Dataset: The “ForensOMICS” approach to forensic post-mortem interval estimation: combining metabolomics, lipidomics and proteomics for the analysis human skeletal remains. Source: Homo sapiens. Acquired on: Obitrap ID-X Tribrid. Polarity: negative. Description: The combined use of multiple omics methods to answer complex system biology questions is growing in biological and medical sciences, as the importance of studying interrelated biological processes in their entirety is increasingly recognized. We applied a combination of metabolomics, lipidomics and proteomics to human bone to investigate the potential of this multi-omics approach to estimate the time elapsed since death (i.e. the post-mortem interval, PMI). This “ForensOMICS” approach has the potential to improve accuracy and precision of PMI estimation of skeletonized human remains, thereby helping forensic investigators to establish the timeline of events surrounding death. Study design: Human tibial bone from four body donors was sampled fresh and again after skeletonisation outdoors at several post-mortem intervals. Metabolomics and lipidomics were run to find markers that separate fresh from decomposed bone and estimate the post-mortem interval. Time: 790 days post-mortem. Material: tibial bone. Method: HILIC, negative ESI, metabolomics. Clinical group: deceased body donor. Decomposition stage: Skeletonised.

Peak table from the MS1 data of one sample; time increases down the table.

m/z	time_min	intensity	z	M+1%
716.466	7.86	3.2e4	-	-
735.432	7.86	3.1e4	-	-
745.468	7.86	3.0e4	-	-
730.537	7.86	2.6e4	-	-
959.390	7.86	2.6e4	1	68
1027.377	7.86	2.6e4	-	-
753.411	7.86	2.4e4	-	-
689.448	7.87	1.0e5	1	45
897.421	7.87	8.9e4	1	44
650.367	7.87	6.6e4	-	-
965.408	7.87	6.5e4	1	51
519.388	7.87	5.9e4	-	-
845.413	7.87	5.1e4	1	55
886.460	7.87	4.7e4	1	51
797.397	7.87	4.7e4	-	-
597.427	7.87	4.7e4	1	52
1033.395	7.87	4.2e4	1	55
661.477	7.87	3.0e4	-	-
1176.902	7.87	2.9e4	1	80
701.537	7.87	2.7e4	-	-
847.652	7.87	2.6e4	-	-
445.219	7.87	2.5e4	-	-
495.360	7.87	2.4e4	-	-
955.378	7.87	2.4e4	-	-
779.420	7.87	2.3e4	-	-
607.456	7.88	8.9e4	1	44
601.475	7.88	5.3e4	1	39
971.425	7.88	3.5e4	-	-
491.400	7.88	3.1e4	-	-
1101.382	7.88	3.1e4	-	-
659.490	7.88	2.9e4	-	-
755.350	7.89	4.4e4	1	62
1095.365	7.89	2.6e4	-	-
961.395	7.89	2.4e4	-	-
887.392	7.89	2.4e4	-	-
757.434	7.90	3.4e4	-	-
924.651	7.91	6.3e4	1	65
906.630	7.91	3.3e4	1	73
637.321	7.91	2.4e4	-	-
640.433	7.92	5.7e4	1	45
667.448	7.92	5.3e4	1	48
724.870	7.95	2.9e4	-	-
531.440	7.96	5.4e4	1	53
841.640	7.96	4.7e4	1	63
671.581	8.00	4.2e4	-	-
815.625	8.01	4.0e4	1	47
711.504	8.01	2.5e4	-	-
624.448	8.01	1.1e5	1	45
471.382	8.01	7.4e4	1	38
790.596	8.01	2.7e4	-	-
599.478	8.03	5.8e4	1	49
767.463	8.03	4.9e4	-	-
613.421	8.03	3.3e4	-	-
698.794	8.03	2.4e4	-	-
623.534	8.04	9.6e4	1	37
721.433	8.04	7.3e4	1	67
634.539	8.04	5.8e4	-	-
620.442	8.04	5.5e4	-	-
965.408	8.04	3.9e4	-	-
1114.020	8.04	3.5e4	-	-
818.589	8.04	3.4e4	1	50
538.517	8.04	3.1e4	-	-
748.552	8.04	2.8e4	1	73
737.427	8.04	2.6e4	-	-
1009.861	8.04	1.0e5	1	93
581.524	8.04	9.8e4	-	-
895.775	8.04	9.5e4	1	69
618.444	8.04	5.7e4	-	-
571.495	8.04	5.7e4	-	-
696.505	8.04	4.8e4	-	-
1103.028	8.04	4.7e4	1	85
967.814	8.04	4.6e4	-	-
678.532	8.04	4.1e4	-	-
695.501	8.04	3.5e4	-	-
862.637	8.05	4.1e4	1	52
871.700	8.05	2.9e4	-	-
599.327	8.05	2.8e4	-	-
725.606	8.06	4.4e4	1	59
654.565	8.06	3.6e4	1	39
771.611	8.06	3.0e4	-	-
531.881	8.06	2.5e4	-	-
675.388	8.07	7.6e4	-	-
772.374	8.07	7.3e4	-	-
582.528	8.07	3.9e4	-	-
748.429	8.07	3.0e4	-	-
432.863	8.07	2.3e4	-	-
618.520	8.08	6.9e4	1	37
921.597	8.08	2.9e4	-	-
645.539	8.08	2.9e4	-	-
553.329	8.08	2.6e4	-	-
580.863	8.08	2.4e4	-	-
510.347	8.09	2.5e4	-	-
488.891	8.10	2.7e4	-	-
520.849	8.10	2.4e4	-	-
572.479	8.11	4.3e4	-	-
624.510	8.11	3.3e4	-	-
632.347	8.11	2.8e4	-	-
559.306	8.11	2.8e4	-	-
697.573	8.11	2.6e4	-	-
582.508	8.12	8.9e4	-	-
968.676	8.12	4.7e4	1	60
657.505	8.12	4.2e4	-	-
725.492	8.12	3.0e4	-	-
635.524	8.13	8.7e4	1	52
526.866	8.13	2.3e4	1	50
444.889	8.14	3.9e4	-	-
930.776	8.14	2.6e4	-	-
1187.265	8.14	2.6e4	-	-
401.923	8.14	2.5e4	-	-
656.823	8.14	2.5e4	-	-
463.894	8.15	2.5e4	-	-
632.604	8.15	2.4e4	-	-
989.693	8.16	4.4e4	-	-
632.442	8.17	3.6e4	-	-
630.444	8.17	2.9e4	-	-
626.534	8.18	6.7e4	1	48
600.510	8.18	5.3e4	-	-
631.601	8.18	4.9e4	-	-
551.502	8.18	4.7e4	1	41
616.505	8.18	3.6e4	1	56
640.550	8.18	2.6e4	-	-
708.567	8.18	2.5e4	-	-
792.790	8.18	2.4e4	-	-
469.911	8.18	2.4e4	-	-
560.347	8.19	1.1e5	-	-
962.674	8.19	9.5e4	1	55
706.597	8.19	2.7e4	-	-
491.249	8.19	2.6e4	-	-
482.331	8.20	1.2e5	-	-
588.836	8.20	2.4e4	-	-
698.500	8.21	7.2e4	1	40
773.376	8.21	3.8e4	1	45
860.739	8.21	3.2e4	-	-
823.540	8.21	2.6e4	-	-
662.545	8.21	2.5e4	-	-
1014.705	8.22	1.0e5	1	66
601.514	8.22	1.0e5	-	-
605.334	8.22	5.7e4	-	-
545.313	8.22	3.9e4	-	-
536.197	8.22	3.7e4	-	-
677.331	8.22	3.6e4	-	-
468.894	8.22	2.5e4	-	-
686.834	8.22	2.4e4	-	-
634.344	8.22	2.3e4	-	-
615.533	8.24	6.5e4	1	51
626.334	8.24	6.1e4	1	45
1082.693	8.24	3.6e4	-	-
739.534	8.24	2.4e4	-	-
897.627	8.25	1.2e5	-	-
844.413	8.25	6.3e4	-	-
737.591	8.25	5.1e4	-	-
859.735	8.25	4.8e4	-	-
488.322	8.25	3.2e4	-	-
819.611	8.25	2.5e4	-	-
630.808	8.25	2.4e4	-	-
622.539	8.26	5.5e4	1	43
600.373	8.26	5.1e4	-	-
644.379	8.26	4.1e4	-	-
676.392	8.26	3.9e4	-	-
618.351	8.26	3.8e4	-	-
612.510	8.26	3.7e4	-	-
727.387	8.26	3.4e4	-	-
556.877	8.26	2.8e4	-	-
988.690	8.27	7.3e4	-	-
965.615	8.27	4.9e4	-	-
690.389	8.27	3.3e4	-	-
832.605	8.27	3.1e4	-	-
793.597	8.28	5.6e4	1	50
842.567	8.28	2.3e4	-	-
1007.587	8.29	5.3e4	1	55
589.445	8.29	3.9e4	-	-
743.600	8.29	3.8e4	-	-
939.599	8.30	1.1e5	1	53
861.583	8.30	3.7e4	-	-
697.408	8.30	3.0e4	-	-
369.084	8.30	2.7e4	-	-
588.510	8.30	2.5e4	-	-
590.449	8.30	2.4e4	-	-
933.581	8.31	4.3e4	1	75
1075.573	8.31	3.0e4	-	-
618.471	8.31	2.6e4	-	-
1001.569	8.32	3.5e4	-	-
1127.604	8.32	2.7e4	1	83
577.518	8.33	7.5e4	1	58
1059.617	8.33	6.5e4	1	64
985.613	8.33	5.6e4	1	48
795.634	8.33	3.3e4	1	59
1121.588	8.33	2.4e4	-	-
991.631	8.34	1.2e5	1	64
631.345	8.34	4.8e4	-	-
981.598	8.34	3.0e4	1	52
491.316	8.34	2.8e4	-	-
623.523	8.34	2.8e4	-	-
661.399	8.34	2.5e4	-	-
530.368	8.35	1.3e5	-	-
617.352	8.35	7.9e4	-	-
845.628	8.35	6.7e4	1	63
606.322	8.35	5.0e4	-	-
709.361	8.35	4.9e4	-	-
1053.600	8.35	4.4e4	1	69
799.426	8.35	4.2e4	-	-
535.383	8.35	3.2e4	-	-
715.574	8.35	2.7e4	1	44
688.389	8.36	9.5e4	1	54
725.606	8.36	8.2e4	1	54
511.174	8.36	4.7e4	-	-
844.631	8.36	3.3e4	-	-
812.658	8.36	2.9e4	-	-
887.599	8.36	2.8e4	-	-
700.444	8.36	2.5e4	-	-
456.251	8.36	2.3e4	-	-
642.376	8.37	1.1e5	-	-
913.607	8.37	5.6e4	1	58
959.598	8.37	4.4e4	1	66
832.450	8.37	3.1e4	-	-
835.736	8.37	2.7e4	-	-
708.612	8.37	2.6e4	-	-
965.615	8.38	7.6e4	1	62
858.619	8.38	6.1e4	1	70
819.611	8.38	6.0e4	1	58
721.409	8.38	5.5e4	-	-
1033.602	8.38	4.4e4	1	52
395.907	8.38	3.3e4	-	-
1027.585	8.38	2.9e4	1	60
769.616	8.38	2.5e4	-	-
543.440	8.39	4.1e4	-	-
767.606	8.39	3.3e4	1	56
632.347	8.39	2.6e4	-	-
520.391	8.39	2.5e4	-	-
899.633	8.40	4.8e4	-	-
377.299	8.40	3.8e4	-	-
737.591	8.40	3.2e4	-	-
395.264	8.41	3.6e4	-	-
583.882	8.41	2.9e4	-	-
769.447	8.41	2.4e4	-	-
453.924	8.41	2.4e4	-	-
722.406	8.42	5.6e4	-	-
798.423	8.43	5.7e4	-	-
570.337	8.43	4.2e4	-	-
377.243	8.43	3.5e4	-	-
873.714	8.43	2.9e4	-	-
945.644	8.43	2.7e4	-	-
720.408	8.44	1.1e5	-	-
743.638	8.44	9.8e4	1	39
588.510	8.44	9.7e4	1	41
658.485	8.44	6.8e4	1	38
739.622	8.44	5.1e4	1	70
733.438	8.44	4.3e4	-	-
747.427	8.44	4.2e4	-	-
868.634	8.44	4.0e4	-	-
694.597	8.44	3.6e4	-	-
710.363	8.44	2.8e4	-	-
685.340	8.44	2.7e4	-	-
534.282	8.44	2.5e4	-	-
790.403	8.44	2.5e4	-	-
921.597	8.44	2.5e4	-	-
607.324	8.44	2.4e4	-	-
833.563	8.44	2.4e4	-	-
870.631	8.44	2.3e4	-	-
686.427	8.45	7.7e4	1	40
712.517	8.45	3.4e4	-	-
759.574	8.45	3.4e4	-	-
561.345	8.45	2.8e4	-	-
532.864	8.45	2.8e4	-	-
757.557	8.46	4.0e4	-	-
789.622	8.47	4.4e4	1	63
718.853	8.48	6.0e4	-	-
702.807	8.49	4.0e4	-	-
783.574	8.49	3.8e4	-	-
383.145	8.49	2.8e4	-	-
758.562	8.49	2.4e4	-	-
1102.717	8.49	2.4e4	-	-
661.524	8.50	5.6e4	-	-
1034.732	8.51	8.1e4	1	88
760.571	8.51	6.8e4	1	46
484.328	8.51	4.9e4	-	-
786.840	8.51	3.9e4	-	-
1002.705	8.51	3.5e4	-	-
823.539	8.51	2.7e4	-	-
714.841	8.52	3.2e4	-	-
608.319	8.52	2.5e4	-	-
811.567	8.52	8.7e4	-	-
857.556	8.52	5.8e4	-	-
684.337	8.52	4.5e4	-	-
1008.716	8.52	3.4e4	1	101
770.794	8.52	3.0e4	-	-
359.261	8.52	2.8e4	-	-
741.565	8.53	8.4e4	1	50
594.545	8.53	2.8e4	-	-
704.545	8.54	7.9e4	-	-
623.518	8.54	5.9e4	1	39
790.594	8.54	3.3e4	-	-
630.536	8.54	2.5e4	-	-
608.524	8.54	2.3e4	-	-
1166.051	8.55	1.3e5	1	81
656.883	8.55	5.4e4	-	-
577.518	8.55	4.1e4	-	-
784.579	8.55	4.0e4	-	-
624.864	8.55	3.6e4	-	-
768.582	8.55	2.6e4	-	-
718.564	8.55	2.6e4	-	-
817.642	8.55	2.4e4	-	-
564.532	8.56	6.3e4	-	-
676.517	8.56	6.2e4	1	43
708.824	8.56	4.7e4	-	-
668.497	8.56	3.0e4	-	-
976.690	8.56	2.8e4	1	53
666.840	8.56	2.4e4	-	-
644.460	8.57	9.5e4	1	47
732.551	8.57	7.7e4	-	-
722.523	8.57	4.3e4	-	-
780.823	8.57	3.9e4	-	-
654.565	8.57	3.6e4	-	-
655.570	8.57	3.5e4	-	-
746.514	8.57	2.9e4	-	-
842.623	8.57	2.5e4	-	-
662.547	8.58	8.2e4	1	52
852.653	8.58	5.9e4	1	68
926.607	8.58	4.4e4	1	58
740.497	8.58	4.1e4	-	-
776.605	8.58	3.4e4	-	-
705.548	8.58	3.3e4	-	-
848.809	8.58	3.3e4	-	-
1176.079	8.58	3.0e4	1	70
844.798	8.58	2.4e4	-	-
686.591	8.59	4.9e4	-	-
755.581	8.59	4.4e4	1	70
875.682	8.60	1.0e5	1	60
857.670	8.60	8.0e4	1	38
812.571	8.60	4.7e4	-	-
646.854	8.60	4.4e4	-	-
776.811	8.60	3.0e4	-	-
543.440	8.61	6.6e4	1	43
676.564	8.61	3.8e4	-	-
498.914	8.61	3.7e4	-	-
468.895	8.61	2.4e4	-	-
663.574	8.62	1.0e5	-	-
510.879	8.62	9.1e4	-	-
911.643	8.62	8.9e4	1	45
739.622	8.62	3.7e4	1	72
979.629	8.62	3.5e4	1	65
698.795	8.62	2.8e4	-	-
652.542	8.63	1.3e5	-	-
826.638	8.63	8.0e4	1	64
853.597	8.63	3.2e4	-	-
816.610	8.63	2.6e4	-	-
426.846	8.63	2.6e4	-	-
1047.617	8.63	2.4e4	-	-
1178.773	8.64	5.1e4	1	71
750.531	8.65	1.1e5	1	60
645.616	8.65	4.4e4	1	46
879.553	8.65	4.2e4	-	-
861.751	8.66	1.0e5	1	76
670.464	8.66	3.9e4	-	-
776.549	8.66	3.7e4	1	54
771.612	8.66	2.8e4	-	-
432.863	8.66	2.7e4	-	-
714.415	8.66	2.7e4	-	-
929.739	8.66	2.5e4	-	-
885.628	8.67	8.5e4	1	52
695.482	8.67	6.0e4	1	53
499.414	8.67	2.6e4	-	-
564.818	8.67	2.3e4	-	-
1152.758	8.68	4.6e4	1	83
953.614	8.68	3.4e4	-	-
792.470	8.68	3.3e4	-	-
704.809	8.68	2.3e4	-	-
678.557	8.69	1.2e5	-	-
668.464	8.69	9.4e4	1	35
919.597	8.69	6.5e4	-	-
705.576	8.69	4.3e4	-	-
679.561	8.70	1.0e5	1	57
510.347	8.70	2.7e4	-	-
789.475	8.72	4.4e4	1	68
487.377	8.72	2.3e4	-	-
784.586	8.73	7.7e4	1	53
748.429	8.73	2.6e4	-	-
1059.825	8.73	2.4e4	-	-
670.597	8.74	7.4e4	1	61
659.521	8.74	6.4e4	1	40
751.407	8.74	5.4e4	1	69
709.574	8.74	5.4e4	-	-
920.598	8.74	5.3e4	-	-
727.508	8.74	3.9e4	1	51
857.465	8.74	2.4e4	-	-
859.736	8.74	2.4e4	-	-
578.866	8.75	6.7e4	-	-
690.590	8.75	3.5e4	-	-
721.491	8.75	3.2e4	-	-
833.564	8.75	3.0e4	-	-
723.590	8.75	2.8e4	-	-
700.411	8.75	2.8e4	-	-
720.568	8.75	2.6e4	-	-
923.807	8.75	2.5e4	-	-
862.659	8.75	2.5e4	-	-
945.647	8.75	2.4e4	-	-
525.429	8.76	2.4e4	-	-
565.518	8.77	1.2e5	1	43
611.523	8.77	4.4e4	1	42
377.248	8.77	2.7e4	-	-
